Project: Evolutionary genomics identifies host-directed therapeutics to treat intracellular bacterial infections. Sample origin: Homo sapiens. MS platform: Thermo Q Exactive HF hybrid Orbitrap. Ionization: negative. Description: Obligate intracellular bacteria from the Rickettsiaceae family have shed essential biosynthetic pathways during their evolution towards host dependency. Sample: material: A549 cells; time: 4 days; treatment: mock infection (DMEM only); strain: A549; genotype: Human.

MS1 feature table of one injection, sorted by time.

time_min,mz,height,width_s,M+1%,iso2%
1.27,393.172,2.2e5,3,-,-
1.27,75.009,2.1e5,16,-,-
1.27,158.082,1.8e5,16,-,-
1.27,273.967,1.6e5,2,-,-
1.27,201.113,1.1e5,6,-,-
1.27,276.992,1.1e5,15,-,-
1.28,252.778,1.3e6,2,-,-
1.28,380.714,1.1e6,2,-,-
1.28,254.775,8.4e5,2,-,-
1.28,379.682,8.3e5,2,-,-
1.28,229.144,7.0e5,3,14,-
1.28,227.129,7.0e5,2,15,-
1.28,344.713,6.7e5,2,-,-
1.28,318.737,6.6e5,2,-,-
1.28,291.741,5.0e5,2,-,-
1.28,253.809,4.4e5,2,-,-
1.28,347.758,4.1e5,2,-,-
1.28,183.139,3.4e5,2,-,-
1.28,313.839,2.9e5,2,-,-
1.28,165.128,2.6e5,2,-,-
1.28,349.755,2.5e5,2,-,-
1.28,151.040,2.4e5,2,-,-
1.28,443.644,2.2e5,2,-,-
1.28,115.015,2.0e5,2,-,-
1.28,256.772,1.4e5,2,-,-
1.28,355.004,1.3e5,2,-,-
1.28,357.221,1.3e5,2,-,-
1.28,279.797,1.2e5,2,-,-
1.28,261.109,1.2e5,2,-,-
1.28,200.093,1.1e5,2,-,-
1.28,379.156,2.2e5,2,-,-
1.28,163.040,1.5e5,2,-,-
1.29,313.165,4.3e5,4,-,-
1.29,353.233,3.8e5,2,-,-
1.29,341.085,2.8e5,1,-,-
1.29,187.007,2.5e5,2,-,-
1.29,313.175,1.9e5,4,-,-
1.29,311.185,1.9e5,2,-,-
1.29,269.139,1.7e5,3,-,-
1.29,417.211,1.6e5,2,-,-
1.29,183.012,1.5e5,2,-,-
1.30,275.824,5.7e5,4,-,-
1.30,115.040,4.9e5,2,-,-
1.30,238.858,3.9e5,4,-,-
1.30,301.166,1.6e5,1,-,-
1.30,145.087,9.0e5,3,-,-
1.30,255.160,2.9e5,2,-,-
1.31,316.874,8.8e5,3,-,-
1.32,158.991,1.2e6,2,-,-
1.32,264.934,1.2e6,2,-,-
1.32,152.978,9.0e5,2,-,-
1.32,215.129,7.7e5,3,-,-
1.32,258.915,5.0e5,2,-,-
1.32,62.241,3.1e5,3,-,-
1.32,530.866,1.0e6,2,-,-
1.32,180.973,9.3e5,3,-,-
1.32,429.168,8.8e5,2,-,-
1.32,447.144,8.1e5,2,-,-
1.32,425.161,7.3e5,2,-,-
1.32,367.906,5.8e5,2,-,-
1.32,351.843,5.0e5,3,-,-
1.32,433.128,5.0e5,2,-,-
1.32,62.241,4.6e5,2,-,-
1.32,90.988,3.1e5,10,-,-
1.32,277.821,3.0e5,4,-,-
1.33,293.143,4.0e5,1,-,-
1.34,93.035,3.3e5,2,-,-
1.35,130.992,2.4e5,3,-,-
1.35,309.153,1.8e5,2,-,-
1.35,323.169,1.7e5,2,-,-
1.35,435.121,6.3e5,2,-,-
1.35,116.928,4.1e5,3,-,-
1.35,128.035,1.7e5,52,-,-
1.36,152.986,1.3e6,2,-,-
1.36,228.160,9.0e5,2,-,-
1.36,113.061,6.4e5,2,-,-
1.36,201.802,5.7e5,16,-,-
1.36,115.040,4.0e5,9,-,-
1.36,99.045,3.0e5,1,-,-
1.36,193.816,2.3e5,2,-,-
1.36,185.118,2.2e5,2,-,-
1.36,295.137,1.5e5,2,-,-
1.37,196.011,1.1e6,1,-,-
1.37,112.964,9.0e5,2,-,-
1.37,215.093,7.8e5,2,-,-
1.37,465.211,5.7e5,1,-,-
1.37,179.035,3.2e5,2,-,-
1.37,269.140,2.5e5,2,-,-
1.37,227.093,2.1e5,3,-,-
1.37,169.087,1.6e5,4,-,-
1.37,255.124,1.6e5,3,-,-
1.37,327.182,1.5e5,2,-,-
1.37,273.127,1.5e5,2,-,-
1.37,175.061,1.4e5,2,-,-
1.37,211.098,1.3e5,2,-,-
1.37,269.176,1.3e5,1,-,-
1.37,183.066,1.1e5,2,-,-
1.37,165.056,1.1e5,2,-,-
1.37,247.094,1.0e5,2,-,-
1.37,181.992,1.1e6,2,-,-
1.37,185.082,7.0e5,2,-,-
1.37,214.145,7.0e5,1,-,-
1.37,199.098,5.2e5,2,-,-
1.37,243.124,5.0e5,2,-,-
1.37,125.024,4.9e5,2,-,-
1.37,85.030,4.1e5,2,-,-
1.37,138.056,4.1e5,1,-,-
1.37,353.234,3.7e5,2,20,-
1.37,197.049,3.3e5,2,-,-
1.37,229.108,3.3e5,2,-,-
1.37,201.077,3.1e5,2,-,-
1.37,139.007,3.1e5,2,-,-
1.37,257.140,3.0e5,2,-,-
1.37,241.108,2.9e5,2,-,-
1.37,213.113,2.1e5,3,-,-
1.37,259.112,1.9e5,2,-,-
1.37,191.014,1.9e5,2,-,-
1.37,273.135,1.9e5,2,-,-
1.37,125.097,1.9e5,2,-,-
1.37,255.087,1.8e5,2,-,-
1.37,231.160,1.8e5,2,-,-
1.37,200.129,1.7e5,2,-,-
1.37,257.103,1.7e5,2,-,-
1.37,245.096,1.7e5,2,-,-
1.37,213.078,1.6e5,12,-,-
1.37,182.046,1.4e5,1,-,-
1.37,96.960,1.4e5,2,-,-
1.37,289.129,1.3e5,2,-,-
1.37,301.203,1.2e5,3,-,-
1.37,259.119,1.2e5,2,-,-
1.37,271.119,1.2e5,2,-,-
1.37,381.019,1.1e5,2,-,-
1.37,273.098,1.1e5,2,-,-
1.37,287.114,1.1e5,2,-,-
1.37,233.103,1.1e5,2,-,-
1.37,301.130,1.0e5,2,-,-
1.37,245.103,1.0e5,2,-,-
1.38,159.066,1.1e6,2,5,-
1.38,144.992,1.1e6,2,-,-
1.38,189.113,1.1e6,2,-,-
1.38,279.081,1.1e6,2,12,-
1.38,321.092,8.0e5,2,-,-
1.38,127.001,7.4e5,2,-,-
1.38,241.145,5.6e5,2,-,-
1.38,124.991,5.1e5,1,-,-
1.38,159.007,4.7e5,2,-,-
1.38,167.979,4.6e5,2,-,-
1.38,115.076,4.5e5,2,-,-
1.38,229.145,4.3e5,2,-,-
1.38,332.146,4.2e5,1,-,-
1.38,227.129,4.1e5,2,-,-
1.38,328.232,3.7e5,2,34,-
1.38,447.106,3.3e5,2,-,-
1.38,371.060,2.9e5,2,-,-
1.38,112.999,2.7e5,2,-,-
1.38,169.067,2.7e5,2,-,-
1.38,431.215,2.6e5,1,-,-
1.38,164.035,2.6e5,2,-,-
1.38,390.269,2.5e5,2,-,-
1.38,388.253,2.3e5,1,-,-
1.38,203.129,2.3e5,2,-,-
1.38,261.134,2.0e5,2,-,-
1.38,142.996,2.0e5,1,-,-
1.38,286.141,1.9e5,1,-,-
1.38,155.071,1.9e5,2,-,-
1.38,247.119,1.9e5,2,-,-
1.38,199.061,1.8e5,2,-,-
1.38,303.138,1.7e5,2,-,-
1.38,71.014,1.4e5,2,-,-
1.38,300.200,1.4e5,2,-,-
1.38,235.101,1.4e5,2,-,-
1.38,745.504,1.3e5,2,-,-
1.38,197.082,1.3e5,2,-,-
1.38,431.016,1.2e5,2,-,-
1.38,481.013,1.2e5,2,-,-
1.38,217.145,1.2e5,2,-,-
1.38,773.534,1.2e5,2,-,-
1.38,253.075,1.2e5,2,-,-
1.38,449.007,1.1e5,2,-,-
1.38,287.187,1.1e5,2,-,-
1.38,355.249,1.0e5,2,-,-
1.38,281.176,1.0e5,2,-,-
1.39,258.153,1.3e6,2,22,-
1.39,244.138,1.1e6,2,25,-
1.39,333.113,8.7e5,2,16,19
1.39,502.252,8.3e5,2,-,-
1.39,180.034,7.0e5,2,-,-
1.39,95.025,5.5e5,2,-,-
1.39,369.228,4.6e5,2,25,-
1.39,376.173,3.9e5,2,-,-
1.39,269.131,3.8e5,2,-,-
1.39,774.530,3.7e5,3,-,-
1.39,172.098,3.2e5,2,-,-
1.39,201.088,3.1e5,2,-,-
1.39,291.120,3.1e5,2,-,-
1.39,145.051,2.8e5,2,-,-
1.39,286.185,2.4e5,2,-,-
1.39,141.017,2.4e5,2,-,-
1.39,456.247,2.3e5,1,-,-
1.39,444.160,2.0e5,2,-,-
1.39,403.184,2.0e5,1,-,-
1.39,830.593,1.9e5,2,55,-
1.39,277.122,1.8e5,2,-,-
1.39,185.028,1.8e5,2,-,-
1.39,747.519,1.4e5,2,-,-
1.39,359.108,1.4e5,1,-,-
1.39,570.240,1.2e5,2,-,-
1.39,776.546,1.1e6,3,50,21
1.39,804.577,7.6e5,3,45,11
1.39,802.561,5.5e5,3,52,-
1.39,277.104,2.2e5,2,-,-
1.39,762.566,1.7e5,3,-,-
1.39,345.092,1.4e5,2,-,-
1.39,231.098,1.1e5,2,-,-
1.40,147.064,2.4e5,1,-,-
1.41,748.515,2.3e5,5,49,-
1.41,447.134,1.7e5,4,-,-
1.41,775.533,1.4e5,3,-,-
1.41,248.080,1.2e5,5,30,-
1.42,117.056,6.1e5,4,-,-
1.42,750.529,2.7e5,5,44,12
1.42,94.995,9.1e5,2,-,-
1.43,112.964,3.1e5,4,-,-
1.44,82.954,1.2e6,2,-,-
1.44,143.071,5.5e5,8,9,-
1.44,136.863,4.5e5,4,-,-
1.44,84.951,4.5e5,2,-,-
1.44,167.002,1.4e5,3,-,-
1.44,146.939,1.1e6,12,3,-
1.44,180.900,3.7e5,14,-,-
1.44,98.025,3.2e5,3,-,-
1.44,170.871,2.8e5,10,-,-
1.44,140.986,2.6e5,21,-,-
1.44,188.933,1.8e5,10,-,-
1.44,96.970,1.8e5,11,-,-
1.44,232.931,1.6e5,17,17,-
1.44,258.916,1.6e5,12,-,-
1.44,362.876,1.4e5,13,27,-
1.44,189.932,1.3e5,8,-,-
1.44,182.897,1.2e5,13,-,-
1.44,338.113,1.1e5,2,-,-
1.45,172.868,1.7e5,7,-,-
1.45,240.911,1.5e5,8,-,-
1.45,155.035,1.3e5,4,-,-
1.45,207.919,1.1e5,6,-,-
1.46,113.009,2.7e5,3,-,-
1.46,126.881,1.4e5,3,-,-
1.47,191.855,1.5e5,6,-,-
1.47,423.165,1.4e5,4,26,39
1.47,166.833,1.2e5,7,-,-
1.47,164.836,1.2e6,8,-,-
1.47,102.949,2.1e5,10,-,-
1.47,238.858,1.2e5,5,-,-
1.47,192.929,1.1e5,10,-,-
1.48,214.880,1.5e5,5,-,-
1.48,136.910,1.5e5,11,-,-
1.49,158.847,2.4e5,8,-,-
1.49,299.919,2.2e5,11,-,-
1.49,141.868,1.6e5,6,-,-
1.49,134.047,2.2e5,19,-,-
1.50,83.036,2.3e5,3,-,-
1.50,216.980,2.0e5,5,-,-
1.51,185.043,3.2e5,5,-,-
1.51,242.928,1.0e5,5,-,-
1.52,113.009,1.5e5,2,-,-
1.52,175.014,1.4e5,5,-,-
1.52,206.952,1.2e5,6,-,-
1.53,299.866,1.2e5,13,-,-
1.53,241.921,1.2e5,6,-,-
1.53,297.869,1.2e5,12,-,-
1.53,243.918,1.0e5,4,-,-
1.53,100.934,6.9e5,3,-,-
1.53,199.978,1.7e5,5,-,-
1.53,112.963,1.5e5,11,-,-
1.54,97.066,8.6e5,2,6,-
1.55,159.066,1.2e6,5,7,-
1.55,315.833,1.5e5,10,-,-
1.55,117.080,1.1e5,2,-,-
1.55,115.921,1.3e6,2,-,-
1.55,259.816,6.0e5,11,-,-
1.55,101.024,3.9e5,9,-,-
1.55,256.822,1.4e5,11,-,-
1.55,219.845,1.3e5,12,-,-
1.55,258.819,1.3e5,11,-,-
1.55,253.827,1.2e5,11,-,-
1.56,113.008,1.4e5,2,-,-
1.56,169.834,1.3e5,7,-,-
1.57,117.929,1.4e5,10,-,-
1.57,215.868,1.1e5,12,-,-
1.57,221.903,2.2e5,15,-,-
1.57,102.957,1.9e5,15,-,-
1.57,101.934,1.7e5,8,-,-
1.57,167.837,1.2e5,7,-,-
1.58,116.928,1.1e6,12,-,-
1.58,99.926,2.5e5,10,-,-
1.58,143.035,2.2e5,5,-,-
1.58,99.045,1.4e5,3,-,-
1.59,92.928,3.2e5,10,-,-
1.59,144.923,1.1e6,10,-,-
1.59,173.926,2.2e5,10,-,-
1.60,205.840,2.9e5,13,-,-
1.60,207.837,2.7e5,11,-,-
1.60,94.925,2.2e5,10,-,-
1.60,163.897,2.0e5,7,-,-
1.60,145.924,1.4e5,10,-,-
1.61,83.025,2.8e5,9,-,-
1.66,289.040,3.1e5,6,12,37
1.66,187.061,1.9e5,9,-,-
1.67,91.020,2.0e5,6,-,-
1.68,121.029,9.6e5,6,8,-
1.68,267.058,8.8e5,5,10,32
1.68,145.051,3.4e5,11,-,-
1.68,90.987,2.2e5,4,-,-
1.69,93.046,7.9e5,11,5,-
1.69,197.093,6.7e5,6,10,-
1.69,84.951,4.5e5,9,-,-
1.69,299.068,2.5e5,6,14,-
1.69,463.170,1.6e5,4,-,-
1.69,185.093,1.4e5,7,-,-
1.69,331.006,1.3e5,6,-,-
1.69,327.858,1.1e5,4,-,-
1.69,249.997,2.0e5,4,-,-
1.69,215.092,1.2e5,5,-,-
1.69,153.103,1.2e5,6,-,-
1.70,82.954,1.3e6,8,-,-
1.70,316.058,3.2e5,3,-,-
1.70,119.947,2.7e5,14,-,-
1.71,124.984,4.9e5,2,-,-
1.71,90.988,1.8e5,4,-,-
1.72,189.858,9.6e5,6,-,-
1.72,73.029,1.5e5,3,-,-
1.72,171.027,1.2e5,2,-,-
1.72,185.963,1.1e5,3,-,-
1.73,141.868,1.3e5,7,-,-
1.73,209.046,1.0e6,6,11,-
1.73,129.019,6.4e5,9,7,-
1.73,191.855,1.7e5,7,-,-
1.73,167.932,1.6e5,5,-,-
1.73,245.103,1.3e5,9,-,-
1.73,143.865,1.0e5,5,-,-
1.74,201.802,5.1e5,19,-,-
1.74,115.004,5.0e5,10,-,-
1.74,200.031,2.1e5,9,-,-
1.74,175.981,1.8e5,7,-,-
1.74,298.807,1.4e5,48,-,-
1.74,171.066,1.4e5,8,-,-
1.76,129.976,1.9e5,38,-,-
1.80,90.988,2.3e5,5,-,-
1.81,103.920,2.2e5,5,-,-
1.82,224.909,3.4e5,35,-,-
1.84,91.020,2.3e5,7,-,-
1.87,254.136,2.3e5,10,-,-
1.89,124.991,1.1e5,12,-,-
1.93,284.838,2.1e5,18,-,-
1.93,186.898,1.1e5,25,-,-
1.93,245.895,7.5e5,29,-,-
1.93,309.860,3.3e5,24,-,-
1.93,311.857,1.3e5,19,-,-
1.94,207.919,3.4e5,38,-,-
1.94,136.892,3.2e5,24,-,-
1.94,205.840,2.7e5,27,-,-
1.94,103.920,2.6e5,10,-,-
1.94,134.047,2.5e5,8,-,-
1.94,181.837,1.7e5,9,-,-
1.94,141.868,1.3e5,4,-,-
1.94,149.913,1.2e5,12,-,-
1.94,247.892,1.1e5,29,-,-
1.95,61.997,1.1e6,3,-,-
1.95,89.024,1.1e6,26,-,-
1.95,231.943,7.2e5,27,-,-
1.95,212.885,3.7e5,36,-,-
1.95,166.051,3.3e5,31,-,-
1.95,259.816,2.4e5,15,-,-
1.95,296.082,1.2e5,6,-,-
1.95,148.970,1.1e5,23,-,-
1.95,241.828,1.4e5,4,-,-
1.96,232.859,1.5e5,11,-,-
1.97,135.895,1.3e5,25,-,-
1.98,163.897,1.3e5,13,-,-
1.98,248.922,1.0e6,37,-,-
1.98,168.887,5.4e5,36,-,-
1.98,316.921,2.9e5,19,-,-
1.98,282.841,2.7e5,19,-,-
1.98,122.894,2.3e5,36,-,-
1.98,170.884,1.5e5,36,-,-
1.98,167.979,1.3e5,9,-,-
1.98,221.875,1.2e5,14,-,-
1.98,384.089,1.2e5,14,-,-
2.00,90.987,2.2e5,9,-,-
2.00,179.840,1.4e5,19,-,-
2.01,153.868,4.3e5,22,-,-
2.01,265.912,1.5e5,33,-,-
2.01,248.894,1.3e5,10,-,-
2.02,131.035,1.2e5,6,-,-
2.02,182.046,5.2e5,7,12,-
2.02,155.866,2.8e5,17,-,-
2.04,146.054,1.6e5,5,-,-
2.06,162.940,4.2e5,35,-,-
2.06,146.933,1.1e5,26,-,-
2.06,91.019,2.0e5,10,-,-
